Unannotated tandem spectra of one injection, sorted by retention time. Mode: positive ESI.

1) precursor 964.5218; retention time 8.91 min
828.555, 100; 829.554, 71; 769.478, 53; 645.483, 36; 770.484, 32; 646.487, 19; 226.952, 14; 830.561, 14; 623.504, 10; 771.487, 10; 146.982, 9; 325.002, 6; 647.489, 5; 624.509, 5; 184.071, 4; 831.558, 4; 556.882, 3; 158.963, 3

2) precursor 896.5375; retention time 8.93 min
828.550, 100; 829.556, 56; 769.476, 53; 645.483, 39; 646.487, 18; 770.482, 18; 830.554, 14; 146.983, 11; 771.483, 8; 623.502, 8; 647.492, 6; 184.074, 6; 86.098, 5; 226.950, 4; 624.511, 4; 550.333, 3; 352.915, 3; 556.876, 3

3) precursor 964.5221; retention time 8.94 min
828.551, 100; 829.556, 55; 769.479, 40; 645.487, 35; 770.480, 20; 646.484, 19; 830.561, 14; 146.983, 12; 325.002, 9; 623.505, 6; 647.493, 6; 226.951, 5; 771.488, 5; 831.563, 3; 624.501, 3; 86.096, 3; 556.879, 2; 778.535, 2

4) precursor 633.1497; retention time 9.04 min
633.151, 100; 226.954, 7; 158.964, 5; 357.073, 5; 90.976, 2; 631.464, 2; 294.863, 2; 630.679, 2; 430.838, 2; 631.352, 2; 225.064, 2; 362.853, 2; 184.072, 1; 139.075, 1; 200.952, 1; 226.874, 1

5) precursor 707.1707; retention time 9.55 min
184.073, 100; 707.169, 64; 200.954, 14; 643.522, 12; 185.078, 9; 226.950, 9; 705.500, 5; 158.964, 5; 336.926, 4; 123.042, 4; 125.001, 4; 165.054, 4; 327.138, 3; 644.544, 3; 216.923, 3; 109.099, 3; 437.182, 3; 300.896, 3

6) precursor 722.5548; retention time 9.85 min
722.555, 100; 578.528, 51; 226.950, 30; 184.073, 29; 216.924, 18; 200.951, 16; 579.526, 15; 158.964, 13; 685.441, 12; 577.516, 11; 242.943, 9; 218.921, 8; 243.947, 7; 720.484, 7; 185.075, 7; 90.977, 6; 147.003, 6; 336.932, 5

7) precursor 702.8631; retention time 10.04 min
226.951, 100; 158.964, 35; 362.924, 12; 184.075, 12; 200.951, 8; 90.977, 7; 216.920, 6; 227.958, 5; 294.941, 5; 253.105, 5; 430.913, 4; 645.361, 4; 291.904, 4; 362.848, 3; 195.097, 3; 223.094, 3; 237.113, 3; 263.124, 3

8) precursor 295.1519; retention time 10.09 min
90.977, 100; 158.964, 20; 237.108, 19; 179.066, 16; 226.948, 7; 295.153, 5; 181.083, 5; 221.117, 4; 254.281, 4

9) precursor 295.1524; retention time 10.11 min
90.977, 100; 158.963, 42; 179.067, 25; 295.150, 16; 237.110, 16; 123.039, 9; 293.134, 6; 176.973, 5; 185.054, 5; 117.959, 5

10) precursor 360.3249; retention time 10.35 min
90.977, 100; 158.964, 30; 226.954, 25; 340.230, 5; 341.233, 4

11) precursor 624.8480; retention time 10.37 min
622.031, 100; 226.951, 28; 216.922, 20; 623.034, 18; 158.964, 16; 540.005, 10; 200.953, 9; 218.918, 5; 90.978, 5; 477.992, 5; 558.012, 4; 393.972, 4; 352.897, 4; 123.041, 3; 621.411, 3; 455.986, 2; 227.957, 2; 475.998, 2

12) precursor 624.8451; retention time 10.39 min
622.028, 100; 226.952, 33; 216.922, 17; 158.964, 14; 623.033, 14; 540.010, 11; 200.953, 8; 218.921, 6; 558.009, 3; 90.977, 3; 336.931, 3; 477.994, 3; 209.078, 2; 622.420, 2; 162.998, 2; 393.970, 2; 415.970, 2; 179.070, 2

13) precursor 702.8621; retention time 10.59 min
226.951, 100; 158.964, 20; 362.925, 20; 430.912, 6; 90.977, 6; 294.938, 4; 227.955, 4; 216.922, 4; 671.386, 2

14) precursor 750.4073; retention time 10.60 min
709.381, 100; 711.381, 53; 710.385, 47; 712.386, 17; 226.951, 5; 216.922, 3; 713.386, 3; 200.951, 2

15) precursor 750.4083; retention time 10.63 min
709.381, 100; 711.380, 50; 710.383, 47; 712.382, 18; 226.951, 7; 216.924, 4; 713.380, 3

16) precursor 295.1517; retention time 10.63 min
90.977, 100; 158.964, 54; 237.108, 18; 179.069, 17; 295.150, 11; 235.128, 6; 180.074, 6; 235.103, 5; 293.137, 5; 226.951, 4; 236.093, 4; 179.103, 4

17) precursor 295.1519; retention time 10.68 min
90.976, 100; 158.964, 27; 237.107, 12; 179.069, 10; 293.135, 8; 235.093, 6; 295.149, 5; 195.102, 4; 238.116, 4; 293.175, 3; 123.040, 3; 91.054, 3; 91.980, 2

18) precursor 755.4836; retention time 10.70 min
184.073, 100; 711.378, 18; 687.494, 15; 226.951, 13; 712.387, 11; 216.923, 8; 688.497, 5; 185.076, 4; 158.964, 4; 689.501, 3; 420.884, 2; 200.955, 2; 146.982, 2; 713.393, 2

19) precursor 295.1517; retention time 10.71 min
90.977, 100; 158.965, 54; 237.110, 28; 179.068, 25; 293.139, 16; 226.953, 12; 295.151, 9; 123.042, 8; 195.100, 7; 238.108, 7; 235.095, 6; 139.073, 5

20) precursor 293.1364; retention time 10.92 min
90.977, 100; 158.964, 41; 179.066, 18; 235.091, 9; 226.950, 7; 221.114, 5; 293.137, 5; 123.039, 5; 237.112, 5; 195.101, 4; 123.082, 3; 181.080, 3

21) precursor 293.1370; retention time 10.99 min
90.977, 100; 158.964, 44; 179.069, 11; 293.137, 11; 237.109, 8; 226.950, 6; 291.153, 5; 235.131, 5; 235.093, 4; 291.120, 3

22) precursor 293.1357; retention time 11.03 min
90.977, 100; 158.965, 35; 235.094, 13; 237.111, 8; 179.065, 7; 195.097, 6; 226.951, 4; 181.087, 3; 291.157, 3; 238.109, 3

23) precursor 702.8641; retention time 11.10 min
226.951, 100; 158.964, 23; 362.926, 18; 294.938, 5; 90.978, 5; 430.914, 4; 227.954, 4; 216.923, 2

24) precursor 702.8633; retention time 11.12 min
226.952, 100; 158.964, 25; 362.927, 16; 90.976, 7; 227.955, 5; 430.916, 5; 294.938, 3; 200.953, 2

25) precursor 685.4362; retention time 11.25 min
685.436, 100

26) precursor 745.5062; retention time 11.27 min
200.952, 100; 83.060, 97; 226.952, 55; 336.925, 37; 685.436, 18; 686.439, 17; 472.901, 15; 404.914, 14; 709.372, 13; 158.964, 13; 216.923, 11; 84.064, 10; 181.083, 6; 295.153, 5; 251.128, 5; 743.601, 5; 243.941, 5; 430.914, 5

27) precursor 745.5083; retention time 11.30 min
200.952, 100; 226.951, 49; 336.928, 43; 158.964, 23; 404.912, 17; 83.060, 11; 362.925, 10; 216.921, 9; 709.378, 8; 231.060, 8; 132.987, 7; 430.910, 7; 472.904, 6; 294.939, 6; 268.945, 5; 540.882, 5; 743.403, 5; 195.100, 5

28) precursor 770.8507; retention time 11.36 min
226.951, 100; 362.926, 20; 158.963, 19; 430.914, 15; 294.939, 8; 90.977, 5; 227.954, 4; 200.953, 3; 216.922, 2

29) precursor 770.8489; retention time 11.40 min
226.951, 100; 362.926, 22; 430.913, 17; 158.964, 17; 294.937, 7; 200.951, 3; 90.977, 3; 227.954, 2

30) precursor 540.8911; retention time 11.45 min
200.952, 100; 282.280, 50; 283.281, 16; 311.296, 14; 256.265, 12; 123.042, 11; 284.292, 10; 281.293, 10; 226.954, 9; 158.963, 7; 299.308, 7; 90.978, 5; 181.084, 5; 205.045, 5; 132.986, 5; 209.075, 5; 237.107, 4; 351.182, 4

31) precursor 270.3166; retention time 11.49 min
270.317, 100; 186.221, 39; 187.227, 12; 184.206, 6; 237.106, 4; 231.158, 4

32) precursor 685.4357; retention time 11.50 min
685.436, 100; 615.496, 75; 616.499, 32; 226.951, 13; 158.965, 8; 617.503, 8; 216.923, 7; 90.975, 5; 200.953, 4; 123.042, 4; 209.078, 4; 253.105, 3; 337.271, 3; 147.002, 2; 343.224, 2; 221.116, 2; 237.114, 2; 313.275, 2

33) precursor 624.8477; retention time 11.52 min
622.030, 100; 226.952, 57; 216.923, 28; 158.965, 24; 623.029, 13; 200.952, 13; 218.920, 12; 540.009, 11; 90.977, 9; 123.041, 6; 477.993, 6; 181.085, 5; 475.997, 4; 295.153, 4; 352.892, 4; 541.021, 4; 209.077, 3; 293.137, 3

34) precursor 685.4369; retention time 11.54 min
685.436, 100; 615.495, 29; 616.498, 14; 226.952, 10; 158.962, 6; 216.922, 5; 200.951, 5; 617.500, 4; 90.977, 3; 209.082, 3; 683.336, 2; 295.152, 2; 351.180, 2; 683.611, 2; 197.078, 2; 235.137, 2; 336.928, 2; 181.088, 2

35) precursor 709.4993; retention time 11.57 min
641.511, 100; 642.514, 40; 226.952, 35; 158.965, 28; 707.161, 12; 643.515, 10; 437.195, 10; 200.955, 10; 90.975, 8; 706.474, 8; 706.818, 8; 706.163, 7; 216.916, 6; 707.484, 6; 243.937, 6; 362.924, 5; 298.971, 5; 223.091, 5

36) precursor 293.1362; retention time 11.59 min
90.976, 100; 158.965, 31; 237.109, 13; 179.068, 13; 226.953, 8; 293.139, 6; 235.094, 6; 291.156, 4; 291.200, 3; 291.118, 3; 252.149, 2

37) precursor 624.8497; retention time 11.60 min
622.027, 100; 226.952, 58; 216.922, 34; 158.963, 31; 264.270, 25; 200.953, 14; 623.032, 14; 218.920, 12; 90.977, 9; 540.009, 9; 282.279, 8; 477.997, 5; 352.897, 5; 193.085, 4; 420.886, 4; 336.924, 3; 237.113, 3; 265.273, 3

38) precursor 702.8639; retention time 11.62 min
226.952, 100; 158.963, 22; 362.926, 15; 430.913, 6; 90.977, 5; 294.937, 4; 227.955, 2

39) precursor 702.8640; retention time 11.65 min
226.952, 100; 158.963, 18; 362.927, 14; 294.940, 5; 430.915, 5; 90.976, 4; 227.954, 3

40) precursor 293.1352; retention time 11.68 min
90.977, 100; 158.964, 38; 226.952, 13; 179.067, 11; 237.110, 5; 235.098, 4; 265.103, 4; 291.129, 3

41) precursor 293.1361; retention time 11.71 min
90.977, 100; 158.966, 35; 237.111, 16; 235.094, 12; 226.952, 11; 179.070, 11; 293.136, 6; 123.040, 5; 221.116, 4; 291.154, 4; 195.101, 3

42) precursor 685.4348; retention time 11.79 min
685.438, 100; 226.952, 31; 158.965, 8; 216.921, 7; 90.978, 6; 267.121, 5; 181.082, 5; 200.951, 5; 683.637, 5; 237.112, 5; 132.987, 5; 336.929, 4; 253.105, 3; 195.100, 3; 137.058, 3; 472.893, 3; 683.452, 3; 437.193, 3

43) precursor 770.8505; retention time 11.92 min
226.952, 100; 362.926, 23; 158.964, 16; 430.912, 13; 294.938, 7; 90.977, 4; 363.931, 3; 498.901, 2; 227.955, 2

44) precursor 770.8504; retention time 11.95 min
226.952, 100; 362.927, 22; 158.964, 16; 430.916, 15; 294.939, 7; 90.977, 4; 227.955, 3; 216.923, 3

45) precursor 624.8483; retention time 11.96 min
622.030, 100; 226.951, 63; 216.923, 29; 158.965, 20; 623.034, 19; 540.006, 11; 218.920, 10; 200.952, 9; 90.977, 7; 477.986, 6; 558.020, 5; 123.041, 4; 623.339, 4; 541.011, 3; 181.083, 3; 209.078, 3; 336.935, 3; 309.131, 3

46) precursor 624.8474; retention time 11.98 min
622.027, 100; 226.951, 63; 216.922, 33; 158.964, 24; 623.033, 21; 200.952, 17; 90.977, 13; 540.010, 13; 218.919, 11; 352.897, 7; 123.042, 6; 393.969, 5; 477.991, 4; 413.981, 4; 336.929, 4; 354.893, 3; 193.081, 3; 558.023, 3

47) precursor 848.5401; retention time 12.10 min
780.551, 100; 781.554, 47; 721.477, 40; 146.982, 30; 597.485, 29; 722.483, 18; 575.503, 11; 598.489, 11; 782.557, 11; 669.486, 9; 793.475, 5; 784.488, 5; 86.096, 4; 507.245, 4; 576.507, 4; 670.487, 4; 723.483, 3; 226.950, 3

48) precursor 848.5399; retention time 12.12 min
780.552, 100; 781.555, 45; 721.478, 35; 597.486, 31; 146.982, 29; 722.484, 16; 598.490, 15; 782.556, 13; 575.504, 12; 784.487, 11; 226.952, 11; 669.484, 6; 576.511, 5; 723.487, 4; 86.097, 4; 158.964, 4; 785.493, 4; 793.480, 3

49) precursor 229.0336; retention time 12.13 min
162.993, 100; 164.991, 60; 172.988, 54; 174.987, 31; 144.982, 7; 163.995, 6; 146.980, 5; 173.990, 3; 227.035, 3; 229.033, 2; 165.993, 2; 90.977, 2

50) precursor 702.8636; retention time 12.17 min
226.952, 100; 158.964, 25; 362.926, 14; 430.913, 7; 90.977, 5; 294.938, 5; 227.956, 4; 280.896, 2

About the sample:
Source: Mus musculus
Instrument: maXis
Preparation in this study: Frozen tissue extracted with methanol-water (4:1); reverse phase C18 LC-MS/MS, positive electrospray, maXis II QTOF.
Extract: methanol-water (4:1)
Method: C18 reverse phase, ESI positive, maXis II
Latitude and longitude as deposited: 32.88 N, 117.23 W
Sex: male
Treatment: gavage of labeled Leu-CA
Medium: normal chow
Material: liver
Project: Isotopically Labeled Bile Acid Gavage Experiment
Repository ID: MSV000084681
